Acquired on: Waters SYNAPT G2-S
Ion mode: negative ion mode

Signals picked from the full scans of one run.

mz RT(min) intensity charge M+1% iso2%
452.923 3.88 3.0e2 - - -
414.122 3.88 3.0e2 - - -
617.106 3.93 1.4e3 - - -
497.104 3.93 1.1e3 - - -
407.135 3.93 7.1e2 - - -
247.097 3.93 6.9e2 - - -
213.113 3.93 6.8e2 - - -
280.116 3.93 4.1e2 - - -
295.154 3.93 2.9e2 - - -
547.102 4.01 1.1e3 - - -
292.117 4.01 1.0e3 - - -
266.107 4.01 7.2e2 - - -
308.153 4.01 6.2e2 - - -
195.103 4.01 5.7e2 - - -
389.181 4.01 5.2e2 - - -
357.153 4.01 3.9e2 - - -
432.195 4.07 5.8e2 - - -
255.159 4.07 5.1e2 - - -
291.122 4.07 4.4e2 - - -
357.119 4.07 4.0e2 - - -
316.122 4.15 9.2e2 - - -
443.190 4.15 7.1e2 - - -
293.139 4.15 5.5e2 - - -
304.912 4.15 3.6e2 - - -
343.085 4.21 1.5e3 - - -
323.113 4.21 1.4e3 - - -
421.111 4.21 8.9e2 - - -
146.961 4.21 7.7e2 - - -
295.116 4.21 6.6e2 - - -
243.160 4.21 4.4e2 - - -
279.120 4.21 4.1e2 - - -
254.926 4.21 3.3e2 - - -
365.887 4.21 3.2e2 - - -
419.193 4.21 3.1e2 - - -
444.186 4.21 2.0e2 - - -
197.119 4.29 9.1e2 - - -
378.916 4.29 3.4e2 - - -
387.237 4.29 2.8e2 - - -
539.248 4.35 1.5e3 1 29 -
317.196 4.35 6.7e2 - - -
376.169 4.35 5.4e2 - - -
421.170 4.35 3.9e2 - - -
318.138 4.40 9.6e2 - - -
495.184 4.40 5.5e2 - - -
331.175 4.40 5.0e2 - - -
400.131 4.40 4.8e2 - - -
259.155 4.40 4.0e2 - - -
257.139 4.40 3.9e2 - - -
236.007 4.40 3.9e2 - - -
387.130 4.40 2.8e2 - - -
281.101 4.48 1.0e3 - - -
259.119 4.48 9.7e2 - - -
411.201 4.48 8.4e2 - - -
457.204 4.48 4.3e2 - - -
335.149 4.48 3.2e2 - - -
194.906 4.48 3.1e2 - - -
416.135 4.48 2.6e2 - - -
225.113 4.54 1.3e3 - - -
453.137 4.54 9.6e2 - - -
475.217 4.54 6.8e2 - - -
356.113 4.54 4.6e2 - - -
167.918 4.54 3.0e2 - - -
385.186 4.62 1.4e3 - - -
411.127 4.62 9.1e2 - - -
273.116 4.62 8.0e2 - - -
394.094 4.68 6.2e2 - - -
441.139 4.76 1.1e3 - - -
209.118 4.76 5.4e2 - - -
432.201 4.76 3.6e2 - - -
175.960 4.76 2.9e2 - - -
359.117 4.76 2.6e2 - - -
262.112 4.87 7.5e2 - - -
282.991 4.87 6.1e2 - - -
397.859 4.87 5.2e2 - - -
254.924 4.87 4.1e2 - - -
445.169 4.87 4.0e2 - - -
407.849 4.87 3.0e2 - - -
102.956 4.87 2.4e2 - - -
497.094 4.95 1.0e3 - - -
405.110 4.95 6.1e2 - - -
288.127 4.95 5.8e2 - - -
333.190 4.95 4.7e2 - - -
264.981 4.95 3.0e2 - - -
384.136 4.95 3.0e2 - - -
251.127 4.95 2.9e2 - - -
149.908 4.95 2.6e2 - - -
501.192 5.01 1.3e3 - - -
401.145 5.01 7.0e2 - - -
285.170 5.01 3.2e2 - - -
164.928 5.01 1.5e2 - - -
195.913 5.09 8.2e2 - - -
339.866 5.09 4.1e2 - - -
452.921 5.09 3.1e2 - - -
514.892 5.09 2.1e2 - - -
535.213 5.15 1.2e3 - - -
371.134 5.15 1.0e3 - - -
345.063 5.15 6.3e2 - - -
279.121 5.15 4.7e2 - - -
146.937 5.15 3.2e2 - - -
376.172 5.15 2.8e2 - - -
